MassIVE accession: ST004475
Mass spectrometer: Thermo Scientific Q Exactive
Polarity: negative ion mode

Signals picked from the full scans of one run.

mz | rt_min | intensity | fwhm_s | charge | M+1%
235.974 | 5.72 | 4.7e4 | 10 | - | -
193.108 | 5.72 | 3.1e4 | 9 | - | -
186.104 | 5.73 | 1.6e5 | 10 | - | -
95.025 | 5.73 | 9.0e4 | 7 | - | -
112.041 | 5.73 | 7.5e4 | 10 | - | -
82.041 | 5.73 | 7.4e4 | 9 | - | -
181.135 | 5.73 | 4.1e4 | 8 | - | -
118.030 | 5.73 | 3.3e4 | 7 | - | -
251.097 | 5.73 | 2.9e4 | 3 | - | -
171.958 | 5.74 | 3.0e5 | 5 | - | -
162.940 | 5.74 | 2.4e5 | 4 | - | -
148.907 | 5.74 | 2.0e5 | 4 | - | -
215.838 | 5.74 | 7.5e4 | 5 | - | -
206.942 | 5.74 | 4.1e4 | 7 | - | -
245.845 | 5.74 | 3.4e4 | 2 | - | -
217.836 | 5.74 | 3.0e4 | 4 | - | -
157.087 | 5.75 | 1.6e5 | 12 | - | -
174.992 | 5.75 | 1.6e5 | 9 | - | -
120.038 | 5.75 | 1.5e5 | 67 | - | -
182.922 | 5.75 | 1.5e5 | 2 | - | -
173.956 | 5.75 | 1.4e5 | 5 | - | -
137.025 | 5.75 | 9.1e4 | 9 | - | -
88.040 | 5.75 | 8.2e4 | 12 | - | -
177.077 | 5.75 | 8.0e4 | 7 | - | -
224.803 | 5.75 | 6.9e4 | 3 | - | -
157.871 | 5.75 | 6.0e4 | 3 | - | -
278.929 | 5.75 | 5.6e4 | 7 | - | -
376.906 | 5.75 | 5.0e4 | 7 | - | -
219.002 | 5.75 | 5.0e4 | 4 | - | -
172.958 | 5.75 | 4.6e4 | 4 | - | -
160.949 | 5.75 | 4.2e4 | 4 | - | -
238.877 | 5.75 | 3.8e4 | 6 | - | -
145.051 | 5.76 | 3.2e5 | 4 | - | -
117.019 | 5.76 | 3.1e5 | 3 | - | -
155.874 | 5.76 | 2.9e5 | 3 | - | -
94.981 | 5.76 | 2.8e5 | 6 | - | -
116.935 | 5.76 | 1.5e5 | 8 | - | -
160.935 | 5.76 | 1.5e5 | 2 | - | -
74.024 | 5.76 | 1.3e5 | 4 | - | -
136.862 | 5.76 | 1.3e5 | 2 | - | -
164.042 | 5.76 | 1.0e5 | 5 | - | -
135.030 | 5.76 | 9.9e4 | 2 | - | -
195.051 | 5.76 | 8.6e4 | 3 | - | -
182.921 | 5.76 | 8.0e4 | 4 | - | -
88.004 | 5.76 | 7.4e4 | 9 | - | -
135.971 | 5.76 | 7.2e4 | 5 | - | -
184.919 | 5.76 | 7.1e4 | 3 | - | -
116.035 | 5.76 | 6.5e4 | 8 | - | -
82.030 | 5.76 | 5.9e4 | 8 | - | -
131.035 | 5.76 | 5.8e4 | 2 | - | -
72.009 | 5.76 | 5.5e4 | 4 | - | -
166.014 | 5.76 | 5.2e4 | 7 | - | -
161.082 | 5.76 | 5.1e4 | 8 | - | -
159.939 | 5.76 | 5.1e4 | 3 | - | -
99.926 | 5.76 | 4.8e4 | 2 | - | -
96.960 | 5.76 | 4.8e4 | 9 | - | -
159.869 | 5.76 | 4.6e4 | 2 | - | -
93.035 | 5.76 | 4.6e4 | 9 | - | -
87.020 | 5.76 | 4.0e4 | 8 | - | -
159.102 | 5.76 | 4.0e4 | 8 | - | -
175.061 | 5.76 | 3.8e4 | 7 | - | -
245.043 | 5.76 | 3.6e4 | 8 | - | -
231.087 | 5.76 | 3.6e4 | 8 | - | -
173.045 | 5.76 | 3.5e4 | 5 | - | -
158.939 | 5.77 | 2.8e5 | 5 | - | -
165.038 | 5.77 | 2.4e5 | 6 | - | -
116.929 | 5.77 | 2.3e5 | 4 | - | -
156.912 | 5.77 | 1.7e5 | 6 | - | -
126.056 | 5.77 | 1.6e5 | 9 | - | -
157.123 | 5.77 | 1.1e5 | 10 | - | -
96.970 | 5.77 | 7.5e4 | 11 | - | -
262.955 | 5.77 | 6.4e4 | 2 | - | -
187.097 | 5.77 | 5.4e4 | 7 | - | -
203.028 | 5.78 | 2.7e5 | 2 | - | -
105.955 | 5.78 | 2.3e5 | 2 | - | -
251.071 | 5.78 | 9.9e4 | 7 | - | -
112.923 | 5.78 | 9.4e4 | 7 | - | -
163.024 | 5.78 | 6.7e4 | 3 | - | -
297.153 | 5.78 | 6.7e4 | 9 | - | -
156.001 | 5.78 | 6.4e4 | 8 | - | -
328.984 | 5.79 | 1.7e5 | 5 | - | -
459.327 | 5.79 | 1.4e5 | 2 | - | -
363.202 | 5.79 | 1.3e5 | 2 | - | -
246.981 | 5.79 | 1.2e5 | 2 | - | -
305.160 | 5.79 | 1.2e5 | 2 | - | -
122.024 | 5.79 | 1.1e5 | 9 | - | -
278.986 | 5.79 | 1.0e5 | 2 | - | -
120.017 | 5.79 | 7.3e4 | 2 | - | -
225.994 | 5.79 | 1.7e5 | 2 | - | -
142.996 | 5.79 | 1.4e5 | 4 | - | -
180.957 | 5.79 | 1.3e5 | 2 | - | -
731.012 | 5.80 | 3.1e5 | 2 | - | -
381.009 | 5.80 | 2.4e5 | 6 | - | -
697.997 | 5.80 | 2.4e5 | 3 | - | -
463.012 | 5.80 | 2.3e5 | 3 | - | -
545.015 | 5.80 | 1.7e5 | 2 | - | -
128.005 | 5.80 | 1.6e5 | 3 | - | -
198.975 | 5.80 | 1.5e5 | 3 | - | -
986.010 | 5.80 | 1.4e5 | 7 | - | -
822.005 | 5.81 | 1.5e5 | 5 | - | -
197.043 | 5.81 | 1.3e5 | 14 | - | -
813.014 | 5.81 | 8.6e4 | 6 | - | -
895.018 | 5.81 | 7.5e4 | 3 | - | -
551.442 | 5.82 | 1.8e5 | 3 | - | -
645.517 | 5.83 | 2.8e5 | 6 | - | -
280.978 | 5.83 | 2.7e5 | 6 | - | -
82.003 | 5.83 | 2.6e5 | 3 | - | -
113.993 | 5.83 | 8.2e4 | 4 | - | -
627.018 | 5.83 | 8.1e4 | 4 | - | -
210.000 | 5.84 | 3.0e5 | 4 | - | -
897.498 | 5.84 | 3.0e5 | 13 | - | -
932.025 | 5.84 | 2.9e5 | 7 | - | -
472.036 | 5.84 | 2.9e5 | 6 | - | -
632.527 | 5.84 | 1.8e5 | 4 | - | -
904.008 | 5.84 | 1.6e5 | 11 | - | -
891.525 | 5.85 | 2.7e5 | 3 | - | -
553.011 | 5.85 | 2.3e5 | 17 | - | -
850.525 | 5.85 | 2.0e5 | 3 | - | -
633.537 | 5.85 | 2.0e5 | 4 | - | -
691.187 | 5.85 | 1.7e5 | 4 | - | -
635.015 | 5.85 | 1.7e5 | 10 | - | -
282.975 | 5.85 | 1.7e5 | 4 | - | -
537.016 | 5.86 | 3.0e5 | 7 | - | -
633.548 | 5.86 | 1.8e5 | 4 | - | -
715.653 | 5.86 | 9.0e4 | 6 | - | -
714.429 | 5.86 | 7.5e4 | 5 | - | -
619.020 | 5.87 | 2.4e5 | 6 | - | -
962.551 | 5.87 | 1.8e5 | 3 | - | -
701.023 | 5.87 | 1.8e5 | 6 | - | -
140.009 | 5.87 | 1.7e5 | 6 | - | -
577.549 | 5.87 | 6.6e4 | 3 | - | -
551.447 | 5.88 | 3.3e5 | 8 | - | -
140.857 | 5.88 | 3.2e5 | 8 | - | -
362.982 | 5.88 | 2.4e5 | 6 | - | -
718.046 | 5.88 | 2.0e5 | 3 | - | -
892.027 | 5.88 | 6.0e4 | 6 | - | -
225.027 | 5.89 | 2.9e5 | 12 | - | -
921.047 | 5.89 | 2.6e5 | 7 | - | -
554.040 | 5.89 | 2.5e5 | 10 | - | -
575.997 | 5.89 | 1.7e5 | 15 | - | -
226.027 | 5.90 | 1.9e5 | 8 | - | -
374.014 | 5.90 | 7.5e4 | 4 | - | -
157.012 | 5.90 | 7.1e4 | 7 | - | -
72.072 | 5.90 | 4.5e4 | 6 | - | -
468.699 | 5.91 | 3.1e5 | 6 | - | -
973.026 | 5.91 | 2.8e5 | 5 | - | -
563.012 | 5.91 | 1.9e5 | 4 | - | -
550.613 | 5.91 | 1.5e5 | 6 | - | -
141.285 | 5.91 | 1.4e5 | 19 | - | -
632.520 | 5.91 | 9.0e4 | 4 | - | -
125.993 | 5.91 | 7.9e4 | 10 | - | -
768.521 | 5.92 | 2.8e5 | 5 | 2 | 50
727.520 | 5.92 | 2.8e5 | 7 | - | -
82.003 | 5.92 | 2.2e5 | 5 | - | -
591.024 | 5.92 | 2.2e5 | 5 | - | -
675.039 | 5.92 | 1.9e5 | 6 | - | -
731.012 | 5.92 | 1.7e5 | 6 | - | -
140.974 | 5.92 | 1.6e5 | 6 | - | -
528.066 | 5.93 | 2.6e5 | 11 | - | -
140.981 | 5.93 | 2.2e5 | 6 | - | -
932.527 | 5.93 | 1.7e5 | 3 | - | -
973.528 | 5.93 | 1.5e5 | 6 | - | -
292.003 | 5.93 | 1.4e5 | 10 | - | -
97.027 | 5.93 | 8.5e4 | 8 | - | -
891.024 | 5.94 | 3.2e5 | 12 | - | -
203.032 | 5.94 | 2.9e5 | 6 | - | -
140.856 | 5.94 | 2.8e5 | 11 | - | -
687.019 | 5.94 | 6.4e4 | 4 | - | -
140.986 | 5.95 | 2.5e5 | 3 | - | -
140.838 | 5.95 | 9.5e4 | 7 | - | -
140.970 | 5.95 | 6.9e4 | 6 | - | -
933.028 | 5.95 | 5.5e4 | 9 | - | -
944.005 | 5.96 | 2.0e5 | 7 | - | -
822.005 | 5.96 | 1.8e5 | 7 | - | -
155.032 | 5.96 | 1.7e5 | 16 | - | -
140.957 | 5.96 | 1.4e5 | 7 | - | -
728.020 | 5.96 | 1.3e5 | 4 | - | -
627.018 | 5.96 | 8.0e4 | 11 | - | -
456.017 | 5.96 | 5.7e4 | 6 | - | -
577.549 | 5.96 | 4.9e4 | 4 | - | -
545.015 | 5.97 | 1.9e5 | 4 | - | -
780.001 | 5.97 | 1.7e5 | 6 | - | -
610.069 | 5.97 | 1.5e5 | 6 | - | -
223.917 | 5.97 | 5.3e4 | 10 | - | -
346.019 | 5.98 | 2.8e5 | 8 | - | -
463.012 | 5.98 | 2.3e5 | 13 | - | -
809.523 | 5.98 | 2.3e5 | 4 | 2 | 51
238.994 | 5.98 | 2.2e5 | 16 | - | -
141.178 | 5.99 | 2.7e5 | 8 | - | -
140.857 | 5.99 | 2.1e5 | 5 | - | -
472.004 | 6.00 | 1.2e5 | 7 | - | -
113.993 | 6.00 | 1.1e5 | 8 | - | -
657.497 | 6.00 | 5.7e4 | 6 | - | -
780.503 | 6.00 | 4.9e4 | 4 | - | -
821.503 | 6.01 | 9.5e4 | 6 | - | -
615.994 | 6.02 | 2.4e5 | 8 | - | -
126.905 | 6.02 | 2.1e5 | 3 | - | -
130.060 | 6.02 | 1.8e5 | 5 | - | -
180.957 | 6.02 | 1.6e5 | 15 | - | -
740.003 | 6.02 | 1.6e5 | 7 | - | -
273.053 | 6.02 | 1.2e5 | 5 | - | -
791.981 | 6.02 | 9.8e4 | 3 | - | -
182.013 | 6.02 | 9.7e4 | 7 | - | -
447.035 | 6.03 | 1.4e5 | 4 | - | -
862.002 | 6.03 | 1.4e5 | 6 | - | -
137.991 | 6.03 | 1.3e5 | 10 | - | -
199.009 | 6.03 | 1.1e5 | 4 | - | -
157.012 | 6.03 | 1.0e5 | 3 | - | -
986.010 | 6.03 | 9.7e4 | 4 | - | -
778.992 | 6.03 | 3.8e4 | 6 | - | -
138.988 | 6.04 | 3.3e5 | 31 | - | -
387.267 | 6.04 | 3.0e5 | 5 | - | -
87.009 | 6.04 | 1.9e5 | 7 | - | -
365.031 | 6.04 | 1.7e5 | 7 | - | -
469.351 | 6.04 | 1.3e5 | 3 | - | -
116.043 | 6.04 | 8.4e4 | 3 | - | -
211.059 | 6.04 | 7.2e4 | 6 | - | -
444.985 | 6.04 | 3.1e4 | 5 | - | -
381.009 | 6.05 | 3.0e5 | 15 | - | -
283.028 | 6.05 | 2.4e5 | 16 | - | -
697.998 | 6.05 | 2.2e5 | 7 | - | -
328.984 | 6.05 | 2.1e5 | 22 | - | -
122.022 | 6.05 | 1.9e5 | 8 | - | -
926.964 | 6.05 | 1.0e5 | 4 | - | -
346.260 | 6.05 | 9.2e4 | 3 | - | -
182.955 | 6.05 | 8.5e4 | 7 | - | -
143.076 | 6.05 | 8.0e4 | 9 | - | -
762.960 | 6.05 | 7.7e4 | 2 | - | -
74.024 | 6.06 | 2.5e5 | 2 | - | -
245.043 | 6.06 | 2.0e5 | 7 | - | -
135.045 | 6.06 | 9.2e4 | 6 | - | -
118.993 | 6.06 | 3.5e4 | 12 | - | -
141.966 | 6.07 | 2.8e5 | 5 | - | -
103.957 | 6.08 | 2.7e5 | 6 | - | -
142.996 | 6.08 | 1.9e5 | 20 | - | -
251.071 | 6.08 | 1.4e5 | 7 | - | -
709.978 | 6.08 | 1.2e5 | 7 | - | -
668.976 | 6.08 | 9.9e4 | 2 | - | -
361.187 | 6.08 | 9.5e4 | 7 | - | -
325.184 | 6.08 | 8.9e4 | 3 | - | -
352.213 | 6.08 | 8.0e4 | 8 | - | -
510.025 | 6.08 | 7.7e4 | 12 | - | -
832.981 | 6.08 | 7.2e4 | 5 | - | -
110.025 | 6.08 | 3.2e4 | 3 | - | -
94.981 | 6.09 | 2.2e5 | 10 | - | -
459.327 | 6.09 | 1.9e5 | 12 | - | -
130.061 | 6.09 | 1.6e5 | 60 | - | -
402.037 | 6.09 | 1.6e5 | 7 | - | -
194.988 | 6.09 | 7.2e4 | 5 | - | -
164.072 | 6.09 | 6.7e4 | 35 | - | -
553.988 | 6.09 | 6.6e4 | 7 | - | -
201.020 | 6.09 | 5.8e4 | 2 | - | -
594.989 | 6.09 | 5.7e4 | 6 | - | -
461.275 | 6.09 | 5.2e4 | 6 | - | -
390.001 | 6.10 | 3.2e5 | 11 | - | -
197.049 | 6.10 | 9.4e4 | 8 | - | -
140.981 | 6.10 | 8.6e4 | 4 | - | -
111.045 | 6.10 | 8.0e4 | 8 | - | -
202.029 | 6.10 | 7.8e4 | 3 | - | -
94.972 | 6.10 | 7.0e4 | 11 | - | -
554.006 | 6.10 | 6.3e4 | 4 | - | -
417.213 | 6.10 | 6.1e4 | 8 | - | -
844.963 | 6.10 | 6.1e4 | 2 | - | -
319.176 | 6.10 | 6.1e4 | 3 | - | -
566.043 | 6.10 | 5.7e4 | 3 | - | -
97.028 | 6.10 | 5.7e4 | 7 | - | -
140.750 | 6.10 | 5.7e4 | 7 | - | -
415.234 | 6.10 | 5.5e4 | 2 | - | -
365.063 | 6.10 | 5.4e4 | 3 | - | -
221.155 | 6.10 | 5.3e4 | 5 | - | -
121.039 | 6.10 | 5.2e4 | 7 | - | -
129.000 | 6.10 | 4.5e4 | 5 | - | -
320.034 | 6.11 | 1.4e5 | 7 | - | -
484.040 | 6.11 | 1.0e5 | 3 | - | -
141.053 | 6.11 | 6.7e4 | 2 | - | -
127.077 | 6.11 | 4.5e4 | 162 | - | -
225.994 | 6.12 | 3.1e5 | 7 | - | -
307.998 | 6.12 | 2.7e5 | 10 | - | -
140.966 | 6.12 | 2.2e5 | 13 | - | -
417.322 | 6.12 | 2.0e5 | 98 | - | -
99.045 | 6.12 | 1.2e5 | 11 | - | -
238.031 | 6.12 | 1.2e5 | 5 | - | -
472.003 | 6.12 | 1.1e5 | 3 | - | -
168.066 | 6.12 | 8.9e4 | 8 | - | -
165.028 | 6.12 | 8.2e4 | 4 | - | -
357.192 | 6.12 | 6.2e4 | 5 | - | -
244.113 | 6.12 | 6.1e4 | 4 | - | -
122.025 | 6.12 | 5.7e4 | 24 | - | -
141.055 | 6.12 | 5.6e4 | 4 | - | -
449.239 | 6.12 | 5.5e4 | 4 | - | -
177.092 | 6.12 | 4.9e4 | 5 | - | -
315.145 | 6.12 | 4.8e4 | 9 | - | -
373.187 | 6.12 | 4.5e4 | 6 | - | -
347.171 | 6.12 | 4.4e4 | 8 | - | -
155.071 | 6.13 | 3.0e5 | 11 | - | -
265.075 | 6.13 | 2.2e5 | 8 | - | -
379.197 | 6.13 | 2.0e5 | 5 | - | -
97.066 | 6.13 | 1.8e5 | 10 | - | -
363.202 | 6.13 | 1.6e5 | 7 | 1 | 24
259.091 | 6.13 | 1.4e5 | 3 | - | -
437.239 | 6.13 | 1.3e5 | 5 | 1 | 37
305.160 | 6.13 | 1.3e5 | 7 | - | -
120.017 | 6.13 | 1.1e5 | 6 | - | -
421.244 | 6.13 | 1.0e5 | 5 | - | -
317.160 | 6.13 | 1.0e5 | 7 | - | -
460.330 | 6.13 | 9.8e4 | 5 | - | -
477.270 | 6.13 | 9.1e4 | 4 | - | -
375.202 | 6.13 | 8.9e4 | 5 | - | -
171.027 | 6.13 | 7.8e4 | 8 | - | -
433.244 | 6.13 | 7.8e4 | 3 | - | -
239.060 | 6.13 | 7.2e4 | 6 | - | -
180.038 | 6.13 | 7.1e4 | 9 | - | -
519.347 | 6.13 | 7.0e4 | 5 | - | -
405.213 | 6.13 | 6.9e4 | 6 | - | -
297.153 | 6.13 | 6.7e4 | 14 | - | -
403.233 | 6.13 | 6.5e4 | 4 | - | -
393.213 | 6.13 | 6.2e4 | 3 | - | -
321.192 | 6.13 | 6.1e4 | 3 | - | -
377.218 | 6.13 | 5.4e4 | 7 | - | -
139.077 | 6.13 | 5.4e4 | 6 | - | -
395.192 | 6.13 | 5.3e4 | 2 | - | -
463.255 | 6.13 | 5.1e4 | 6 | - | -
435.260 | 6.13 | 5.0e4 | 3 | - | -
289.129 | 6.13 | 5.0e4 | 3 | - | -
614.985 | 6.13 | 4.9e4 | 7 | - | -
696.988 | 6.13 | 4.5e4 | 2 | - | -
267.090 | 6.13 | 4.4e4 | 7 | - | -
479.286 | 6.13 | 4.4e4 | 3 | - | -
475.255 | 6.13 | 4.2e4 | 6 | - | -
598.954 | 6.13 | 4.2e4 | 5 | - | -
331.140 | 6.13 | 3.9e4 | 6 | - | -
141.285 | 6.13 | 3.6e4 | 7 | - | -
114.936 | 6.14 | 3.0e5 | 5 | - | -
105.955 | 6.14 | 2.6e5 | 4 | - | -
391.197 | 6.14 | 9.3e4 | 3 | - | -
321.155 | 6.14 | 9.1e4 | 6 | - | -
419.229 | 6.14 | 9.0e4 | 7 | - | -
333.155 | 6.14 | 8.9e4 | 7 | - | -
215.051 | 6.14 | 8.4e4 | 13 | - | -
246.042 | 6.14 | 7.0e4 | 3 | - | -
277.129 | 6.14 | 6.9e4 | 4 | - | -
435.223 | 6.14 | 6.3e4 | 4 | - | -
95.050 | 6.14 | 6.2e4 | 5 | - | -
535.312 | 6.14 | 6.0e4 | 3 | - | -
493.265 | 6.14 | 5.8e4 | 5 | - | -
301.166 | 6.14 | 5.8e4 | 5 | - | -
511.275 | 6.14 | 5.6e4 | 3 | - | -
193.108 | 6.14 | 4.6e4 | 14 | - | -
387.202 | 6.14 | 4.2e4 | 6 | - | -
235.181 | 6.14 | 4.2e4 | 3 | - | -
335.090 | 6.14 | 3.8e4 | 3 | - | -
459.260 | 6.14 | 3.6e4 | 6 | - | -
312.172 | 6.14 | 3.5e4 | 5 | - | -
142.303 | 6.14 | 3.2e4 | 7 | - | -
113.061 | 6.15 | 2.9e5 | 9 | - | -
279.092 | 6.15 | 1.9e5 | 12 | - | -
159.002 | 6.15 | 1.5e5 | 7 | - | -
163.024 | 6.15 | 1.0e5 | 7 | - | -
157.994 | 6.15 | 9.4e4 | 24 | - | -
241.108 | 6.15 | 9.2e4 | 7 | - | -
335.171 | 6.15 | 6.7e4 | 4 | - | -
495.281 | 6.15 | 6.7e4 | 5 | - | -
273.134 | 6.15 | 6.3e4 | 6 | - | -
331.176 | 6.15 | 5.8e4 | 10 | - | -
627.975 | 6.15 | 4.9e4 | 7 | - | -
418.325 | 6.15 | 4.9e4 | 83 | - | -
359.208 | 6.15 | 4.6e4 | 5 | - | -
329.160 | 6.15 | 4.4e4 | 5 | - | -
217.108 | 6.15 | 4.2e4 | 6 | - | -
124.052 | 6.15 | 4.0e4 | 26 | - | -
377.182 | 6.15 | 3.9e4 | 3 | - | -
176.984 | 6.15 | 3.8e4 | 7 | - | -
361.223 | 6.15 | 3.6e4 | 6 | - | -
285.182 | 6.15 | 3.2e4 | 5 | - | -
245.139 | 6.15 | 3.2e4 | 4 | - | -
164.039 | 6.16 | 1.3e5 | 16 | - | -
325.184 | 6.16 | 1.2e5 | 5 | - | -
316.979 | 6.16 | 6.7e4 | 7 | - | -
275.150 | 6.16 | 5.5e4 | 6 | - | -
284.267 | 6.16 | 4.4e4 | 3 | - | -
403.264 | 6.16 | 4.3e4 | 6 | - | -
204.968 | 6.16 | 4.3e4 | 22 | - | -
269.212 | 6.16 | 3.9e4 | 37 | - | -
303.145 | 6.16 | 3.7e4 | 18 | - | -
109.066 | 6.16 | 3.2e4 | 6 | - | -
129.976 | 6.16 | 3.0e4 | 3 | - | -
116.072 | 6.17 | 2.8e5 | 101 | - | -
116.935 | 6.17 | 2.3e5 | 5 | - | -
222.915 | 6.17 | 1.5e5 | 3 | - | -
224.165 | 6.17 | 9.5e4 | 6 | - | -
390.294 | 6.17 | 8.5e4 | 71 | - | -
304.854 | 6.17 | 5.2e4 | 2 | - | -
139.020 | 6.17 | 4.7e4 | 17 | - | -
191.108 | 6.17 | 3.5e4 | 2 | - | -
132.992 | 6.17 | 3.5e4 | 16 | - | -
158.911 | 6.18 | 8.6e4 | 19 | - | -
128.045 | 6.18 | 8.5e4 | 34 | - | -
148.970 | 6.18 | 8.5e4 | 7 | - | -
680.957 | 6.18 | 4.0e4 | 8 | - | -
80.917 | 6.18 | 3.7e4 | 22 | - | -
